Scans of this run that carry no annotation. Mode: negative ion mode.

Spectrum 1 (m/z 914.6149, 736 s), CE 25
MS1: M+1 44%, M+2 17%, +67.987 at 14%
mz,intensity
75.9278,4
105.9572,4
112.9850,100
253.8624,5
288.3567,5
331.2644,9
778.5671,8

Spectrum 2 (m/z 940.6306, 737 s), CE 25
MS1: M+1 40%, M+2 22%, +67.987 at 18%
mz,intensity
112.9851,100
275.3285,6
429.8920,7
455.9959,7
648.8705,7
837.7363,8
907.4622,8

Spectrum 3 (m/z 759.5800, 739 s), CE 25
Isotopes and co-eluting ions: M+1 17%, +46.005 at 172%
mz,intensity
78.9582,5
88.8737,2
136.1815,3
143.9937,3
168.0433,10
228.8616,2
255.2338,53
256.2368,29
269.2509,7
270.2567,4
281.2498,100
282.2532,81
283.2572,13
297.2809,24
298.2845,14
309.2817,56
310.2843,46
368.2213,3
439.3314,3
521.3870,4
587.7274,3

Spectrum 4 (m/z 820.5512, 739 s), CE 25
mz,intensity
188.0808,2
255.2337,22
256.2370,12
257.2402,2
267.8919,2
269.2503,4
279.2333,2
281.2495,12
282.2521,12
283.2594,8
303.2336,11
305.2498,100
309.2811,15
310.2841,15
311.2883,7
337.3131,5
359.2977,2
446.3080,4
464.3155,11
752.5640,24
759.6191,3
760.6194,41

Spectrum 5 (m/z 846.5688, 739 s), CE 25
mz,intensity
168.0423,4
224.0702,2
255.2335,3
267.2341,11
269.2493,2
281.2496,100
283.2652,9
295.2650,30
297.2809,30
301.2180,2
301.9036,1
303.2341,2
309.2815,3
311.2950,4
323.2976,3
331.2655,17
337.3134,2
464.3163,2
508.3466,2
522.3597,5
778.5775,7
786.6060,61

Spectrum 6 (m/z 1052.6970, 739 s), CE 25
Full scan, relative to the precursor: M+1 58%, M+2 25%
mz,intensity
96.9590,2
241.0047,1
1052.6964,100

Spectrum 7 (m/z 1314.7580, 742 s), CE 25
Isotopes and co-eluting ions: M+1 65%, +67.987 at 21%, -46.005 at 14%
mz,intensity
89.0238,15
112.9851,100
133.1372,10
161.0453,15
179.0563,16
180.9739,10
221.0671,14
239.2557,10
263.0775,10
301.9083,19
808.6566,12
871.4791,11
915.2578,11
1073.3864,10
1132.7697,44
1154.7531,12
1221.2906,13

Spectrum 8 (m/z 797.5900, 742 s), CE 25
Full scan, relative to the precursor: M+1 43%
mz,intensity
78.9582,66
117.1568,13
168.0429,100
279.2345,62
280.2373,37
281.2497,57
282.2525,40
283.2659,31
307.2664,33
308.2688,24
309.2816,18
310.2856,19
333.2815,55
334.2838,38
335.2972,56
336.3020,60
490.9101,15
514.4138,13
581.4666,16
656.4203,14
693.2927,16

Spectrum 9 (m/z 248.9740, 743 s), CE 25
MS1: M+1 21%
mz,intensity
112.9849,4
248.9740,100

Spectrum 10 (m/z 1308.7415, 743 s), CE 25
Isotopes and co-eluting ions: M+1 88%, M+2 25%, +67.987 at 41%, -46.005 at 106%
mz,intensity
174.9566,40
213.7924,100
402.4527,30
514.3404,25
858.0842,28
1170.7228,73

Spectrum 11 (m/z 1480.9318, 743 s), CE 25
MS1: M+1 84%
mz,intensity
87.0081,58
89.0234,10
101.0236,13
119.0349,10
142.0505,13
153.9011,10
168.0660,12
290.0885,100
290.7431,9
351.1387,9
401.4073,10
1480.9337,33

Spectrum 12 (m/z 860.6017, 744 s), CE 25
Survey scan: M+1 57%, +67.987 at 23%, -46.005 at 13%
mz,intensity
112.9850,100
266.1234,4
282.2533,4
389.7943,3
417.7878,4
769.0354,4
800.6206,6

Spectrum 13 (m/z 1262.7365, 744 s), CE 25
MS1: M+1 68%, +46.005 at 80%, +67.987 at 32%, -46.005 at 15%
mz,intensity
101.0237,37
126.9045,36
161.0454,34
179.0557,31
312.3581,23
389.7282,25
409.3761,23
625.4268,24
686.4505,31
686.6149,22
726.3459,29
773.3521,25
1132.7671,40
1170.7260,100

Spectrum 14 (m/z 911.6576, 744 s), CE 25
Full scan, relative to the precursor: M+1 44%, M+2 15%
mz,intensity
79.9061,4
112.9849,100
120.0347,4
141.9756,4
301.9065,7
337.0370,4
783.6392,6
827.3918,5

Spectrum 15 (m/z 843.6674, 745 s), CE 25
mz,intensity
78.9581,6
122.9849,1
168.0429,20
281.2494,1
307.2640,4
308.2676,3
309.2808,2
310.2839,1
335.2966,12
336.3001,10
756.5650,1
783.6405,100

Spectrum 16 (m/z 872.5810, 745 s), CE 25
mz,intensity
89.0231,3
112.9848,8
168.0428,3
253.2173,3
255.2314,3
267.2334,8
269.2498,3
281.2499,21
283.2653,13
295.2649,4
307.2677,3
309.2827,4
321.2810,36
323.2974,8
335.2958,8
337.3142,4
349.3124,4
357.2812,100
446.3105,4
464.3169,9
804.5950,30
812.6192,32

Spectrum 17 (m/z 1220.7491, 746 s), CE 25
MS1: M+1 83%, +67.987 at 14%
mz,intensity
89.0236,25
92.0752,4
101.0238,22
108.0366,4
112.9849,100
113.0234,11
119.0347,8
143.0346,11
161.0452,20
179.0564,31
221.0670,14
243.0498,13
263.0791,5
405.1041,10
416.2657,4
458.2081,4
646.8057,5
782.6555,15
942.4504,5
1106.7635,52
1128.7517,18
1174.8079,14

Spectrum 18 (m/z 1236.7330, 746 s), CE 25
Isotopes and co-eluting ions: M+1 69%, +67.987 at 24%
mz,intensity
102.9562,100
223.2669,28
317.9481,30
1144.7184,61

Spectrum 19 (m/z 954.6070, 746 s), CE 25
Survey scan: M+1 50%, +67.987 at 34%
mz,intensity
92.0207,4
104.8758,5
112.9849,100
135.9780,5
180.9735,9
216.2771,9
433.5088,6
786.8360,6

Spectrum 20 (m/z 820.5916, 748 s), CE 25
mz,intensity
253.2185,3
257.2291,4
281.2496,100
282.2529,98
283.2562,38
301.2178,16
305.2501,11
309.2820,4
310.2852,5
311.2914,3
329.2508,3
339.3277,9
477.3562,4
478.3646,3
494.3642,2
495.3674,7
496.3712,7
752.5580,3
758.6094,3
759.6152,8
760.6164,86
820.5975,5

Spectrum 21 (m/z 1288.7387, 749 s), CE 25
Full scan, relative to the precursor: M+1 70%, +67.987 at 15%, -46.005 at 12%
mz,intensity
89.0234,20
112.9850,100
179.0556,29
192.8124,22
289.9030,18
489.7273,19
1106.7618,60
1128.7533,23

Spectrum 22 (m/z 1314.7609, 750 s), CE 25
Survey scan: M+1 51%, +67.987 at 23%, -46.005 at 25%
mz,intensity
80.0874,45
112.9847,100
162.0702,43
182.1217,42
865.1066,47
1246.2593,53

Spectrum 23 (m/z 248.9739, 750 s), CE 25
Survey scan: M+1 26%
mz,intensity
112.9849,17
180.9122,1
180.9736,1
248.9741,100

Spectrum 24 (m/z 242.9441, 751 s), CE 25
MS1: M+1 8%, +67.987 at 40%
mz,intensity
81.9621,1
91.0649,1
111.0224,1
146.9607,28
148.9568,2
174.9560,100

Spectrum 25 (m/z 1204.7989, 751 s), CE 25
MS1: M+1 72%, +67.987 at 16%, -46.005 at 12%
mz,intensity
89.0233,100
96.9593,96
101.0235,78
143.0350,64
161.0449,79
179.0556,96
217.8584,39
219.0424,38
221.0666,59
296.9422,37
334.7620,36
377.4173,34
542.1790,34
584.6047,45
1154.9536,39
1158.7925,100

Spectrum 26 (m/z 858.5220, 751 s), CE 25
mz,intensity
78.9581,7
112.9849,5
147.0369,1
164.9276,2
168.0430,17
169.0471,2
223.9650,4
281.2499,24
307.2660,3
309.2816,17
411.2080,4
439.2411,5
500.7120,2
520.2377,11
548.2684,7
797.6555,3
798.6616,100
858.5222,48

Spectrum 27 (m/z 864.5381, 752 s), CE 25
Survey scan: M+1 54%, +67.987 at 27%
mz,intensity
96.9918,3
112.9852,8
255.2326,7
281.2496,96
283.2665,8
288.3298,3
305.2499,6
309.2812,93
333.2812,17
341.8439,3
418.2779,3
424.6883,3
436.2852,9
446.3095,4
458.2769,3
464.3203,8
728.5636,100
729.5847,3
758.6223,3
789.6729,3
796.5627,20
818.5277,8

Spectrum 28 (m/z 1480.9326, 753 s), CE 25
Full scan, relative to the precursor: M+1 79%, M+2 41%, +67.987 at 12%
mz,intensity
79.0646,6
87.0079,49
89.0238,11
96.9213,5
100.0396,8
101.0236,16
142.0504,8
182.8470,7
255.2328,11
281.2501,100
282.2526,24
287.7861,8
290.0895,85
309.2812,86
310.2841,21
728.5639,30
729.5619,38
1480.9423,14

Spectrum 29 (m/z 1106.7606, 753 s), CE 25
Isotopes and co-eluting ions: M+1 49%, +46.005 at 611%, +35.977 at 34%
mz,intensity
87.0080,8
89.0236,71
101.0237,67
113.0239,39
119.0345,27
143.0349,33
161.0456,74
179.0561,100
221.0671,52
263.0783,18
620.6052,27
782.6578,31
944.7061,12
1106.7687,56

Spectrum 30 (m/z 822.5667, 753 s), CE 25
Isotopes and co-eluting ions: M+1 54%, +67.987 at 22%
mz,intensity
96.9592,2
108.1413,2
140.0105,3
196.0381,4
281.2494,32
283.2636,11
305.2502,17
309.2809,100
333.2805,5
337.3117,4
359.2968,18
444.2923,3
462.3027,8
754.5784,36

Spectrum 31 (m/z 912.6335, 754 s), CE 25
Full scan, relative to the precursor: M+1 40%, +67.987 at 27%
mz,intensity
112.9850,100
120.1028,4
427.9280,5
844.5483,7

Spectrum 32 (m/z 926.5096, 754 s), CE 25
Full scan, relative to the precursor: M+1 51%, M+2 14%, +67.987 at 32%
mz,intensity
112.9851,39
151.1350,3
164.9268,4
174.9558,27
192.1064,4
239.8656,4
281.2495,13
411.2094,8
508.5694,4
520.2347,7
548.2702,15
798.6689,5
858.5222,100

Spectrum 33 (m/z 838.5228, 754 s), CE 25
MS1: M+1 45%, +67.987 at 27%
mz,intensity
97.0856,6
255.2339,100
281.2496,16
283.2669,17
303.2342,49
307.2650,54
309.2835,13
464.3169,8
702.5450,56
770.5591,19
778.6105,13

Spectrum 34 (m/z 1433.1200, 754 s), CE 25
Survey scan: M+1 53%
mz,intensity
97.0002,6
166.0165,7
255.2337,100
256.2379,22
281.2495,85
282.2540,24
283.2627,8
309.2823,24
464.3141,11
465.3193,8
702.5477,18
703.5522,20
728.5632,22
729.5679,29
1426.9357,7

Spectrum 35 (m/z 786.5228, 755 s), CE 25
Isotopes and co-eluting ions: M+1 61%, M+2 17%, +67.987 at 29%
mz,intensity
78.9583,11
93.1224,3
140.0118,5
168.0424,23
255.2337,10
281.2138,5
281.2493,100
282.2537,11
283.2619,4
295.2668,6
301.9562,5
309.2809,22
335.2968,13
336.3005,21
337.3035,13
446.3050,3
464.3161,4
563.5973,4
728.5645,27

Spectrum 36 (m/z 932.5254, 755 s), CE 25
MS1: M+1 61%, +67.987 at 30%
mz,intensity
112.9851,35
151.1097,6
220.2420,6
230.8967,6
281.2497,100
309.2813,22
333.2832,12
489.1971,8
728.5620,69
796.5610,13
858.1746,9

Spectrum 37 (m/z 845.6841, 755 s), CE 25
mz,intensity
78.9582,5
168.0429,17
281.2506,3
282.2532,2
303.2343,1
307.2652,4
308.2693,3
309.2801,2
310.2825,1
335.2971,48
336.3003,44
448.3214,1
466.3339,4
467.3341,3
784.6276,2
785.6486,100

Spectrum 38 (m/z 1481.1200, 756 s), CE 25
mz,intensity
87.0079,14
100.0394,3
101.0241,3
113.0237,3
119.0342,2
126.0557,2
140.0121,2
142.0504,2
161.0441,2
281.2497,100
282.2529,31
290.0889,27
309.2811,17
310.2856,3
446.3069,2
464.3209,7
465.3220,2
728.5627,22
729.5667,21
949.6263,2
1007.6795,2
1092.6169,2

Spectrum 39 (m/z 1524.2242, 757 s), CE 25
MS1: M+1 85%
mz,intensity
281.2498,100
282.2521,4
301.9020,7
309.2815,10
313.2183,4
446.3058,4
464.3164,6
537.2501,4
728.5621,46

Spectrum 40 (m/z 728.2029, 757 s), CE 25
mz,intensity
140.0117,1
281.2496,100
309.2812,7
446.3073,3
464.3165,7

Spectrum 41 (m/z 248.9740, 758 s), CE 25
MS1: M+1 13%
mz,intensity
81.8752,1
112.9851,3
248.9740,100

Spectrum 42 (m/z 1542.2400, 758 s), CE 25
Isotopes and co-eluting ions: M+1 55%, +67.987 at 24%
mz,intensity
78.9582,1
140.0112,1
281.2496,100
282.2531,25
309.2809,5
310.2812,1
446.3055,2
464.3158,6
465.3192,2
728.5633,30
729.5666,23

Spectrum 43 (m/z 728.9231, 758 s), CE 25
mz,intensity
140.0110,1
281.2496,100
282.2530,11
309.2812,5
446.3062,3
464.3170,7

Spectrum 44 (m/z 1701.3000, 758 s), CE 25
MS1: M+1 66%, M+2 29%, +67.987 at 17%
mz,intensity
78.9580,1
140.0110,1
281.2497,100
282.2529,23
309.2809,5
310.2851,1
446.3062,3
464.3170,7
465.3197,2
728.5635,35
729.5663,28

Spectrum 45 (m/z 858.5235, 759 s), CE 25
mz,intensity
78.9582,6
122.9847,1
168.0429,19
169.0464,2
281.2489,1
797.6590,4
798.6611,100
858.5222,2

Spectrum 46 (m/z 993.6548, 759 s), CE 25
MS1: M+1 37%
mz,intensity
112.9850,100
127.0808,3
180.9727,13
797.6580,12
824.5875,5
865.6341,5

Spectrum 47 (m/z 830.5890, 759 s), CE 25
mz,intensity
146.1265,4
281.2495,100
295.2646,7
309.2803,22
323.2975,20
329.2493,8
358.0339,3
383.2962,11
431.0705,3
464.3167,4
506.3643,4
634.9750,3
770.6045,46

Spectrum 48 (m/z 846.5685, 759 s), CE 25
mz,intensity
78.9582,7
89.0238,21
89.0292,4
101.0237,14
113.0237,8
119.0344,13
168.0429,19
179.0563,7
267.2333,4
281.2496,11
301.9471,6
303.2342,37
308.2697,4
335.2958,14
336.3004,20
337.3037,8
394.3700,7
638.6157,10
778.5805,9
785.6487,6
786.6575,100
800.6624,14

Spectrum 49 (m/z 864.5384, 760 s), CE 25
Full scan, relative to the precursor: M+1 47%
mz,intensity
281.2497,100
333.2809,10
728.5573,67
730.1591,10
796.5745,10
818.5438,18

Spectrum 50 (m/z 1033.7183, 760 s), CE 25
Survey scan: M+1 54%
mz,intensity
76.7769,33
120.3558,36
213.5018,100
213.5268,72
231.1462,35
497.0808,40
585.8175,48

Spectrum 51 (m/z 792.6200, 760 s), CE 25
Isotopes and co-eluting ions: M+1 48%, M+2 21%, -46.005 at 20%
mz,intensity
255.2337,100
281.2496,4
331.2652,10
359.2968,12
494.3644,4
508.6802,4
732.5911,36

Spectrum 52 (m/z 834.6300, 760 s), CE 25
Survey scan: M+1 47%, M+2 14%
mz,intensity
168.0426,5
224.0689,5
255.2335,100
282.2532,4
283.2654,58
303.2351,10
311.2966,41
329.2508,9
351.3282,4
470.7849,4
536.3676,4
774.6078,57

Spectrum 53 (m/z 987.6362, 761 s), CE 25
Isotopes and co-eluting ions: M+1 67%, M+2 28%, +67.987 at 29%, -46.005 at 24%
mz,intensity
118.9657,3
146.9609,27
174.9559,100
247.2268,2
606.7999,1

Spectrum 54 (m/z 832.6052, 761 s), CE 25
mz,intensity
78.9582,7
168.0428,19
169.0464,2
255.2330,3
281.2497,40
282.2526,3
283.2658,10
309.2813,6
310.2853,2
329.2498,2
508.3396,2
771.6407,4
772.6454,100

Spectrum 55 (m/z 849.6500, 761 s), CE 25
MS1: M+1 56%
mz,intensity
78.9581,10
99.9756,7
168.0426,25
797.6572,100
799.6656,49

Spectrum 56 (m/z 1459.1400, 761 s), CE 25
mz,intensity
281.2485,100
282.2540,18
301.9023,25
707.6943,13
728.5753,17
1384.5149,15

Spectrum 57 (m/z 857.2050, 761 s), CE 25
mz,intensity
78.9580,4
122.9844,1
168.0428,16
797.6573,100

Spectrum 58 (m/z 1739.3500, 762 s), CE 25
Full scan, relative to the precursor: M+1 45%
mz,intensity
75.5154,1
78.9580,4
83.6490,1
103.2272,1
112.9849,100
113.9883,3
148.9640,1
168.0425,2
380.6957,1
539.8258,1
540.4600,1
797.6560,21
798.6623,20
1025.1809,2
1222.3099,1

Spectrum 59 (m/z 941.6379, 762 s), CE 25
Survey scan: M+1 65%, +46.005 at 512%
mz,intensity
128.9592,37
277.0270,10
369.9273,11
419.2521,11
797.6567,100

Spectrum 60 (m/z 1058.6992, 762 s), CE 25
mz,intensity
112.9851,100
236.2807,11
301.9472,26
481.8337,11
944.7015,15

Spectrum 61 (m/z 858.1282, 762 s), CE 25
mz,intensity
78.9582,15
122.9843,2
168.0429,41
169.0465,1
797.6573,100
798.6607,54

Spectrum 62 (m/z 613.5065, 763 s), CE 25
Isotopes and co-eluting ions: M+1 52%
mz,intensity
398.3181,100
424.2552,98

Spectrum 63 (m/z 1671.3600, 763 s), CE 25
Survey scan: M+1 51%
mz,intensity
78.9582,10
122.9846,2
168.0429,13
797.6572,100
798.6609,94
799.6641,2
857.6772,2
858.6807,2

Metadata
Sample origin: Homo sapiens
Mass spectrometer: ABI Sciex 6600 TripleTOF
Preparation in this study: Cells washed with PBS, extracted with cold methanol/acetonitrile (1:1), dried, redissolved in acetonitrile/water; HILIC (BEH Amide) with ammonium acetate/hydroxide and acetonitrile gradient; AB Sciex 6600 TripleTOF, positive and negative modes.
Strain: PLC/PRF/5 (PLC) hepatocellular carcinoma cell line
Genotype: wild type
Material: Cultured cells
This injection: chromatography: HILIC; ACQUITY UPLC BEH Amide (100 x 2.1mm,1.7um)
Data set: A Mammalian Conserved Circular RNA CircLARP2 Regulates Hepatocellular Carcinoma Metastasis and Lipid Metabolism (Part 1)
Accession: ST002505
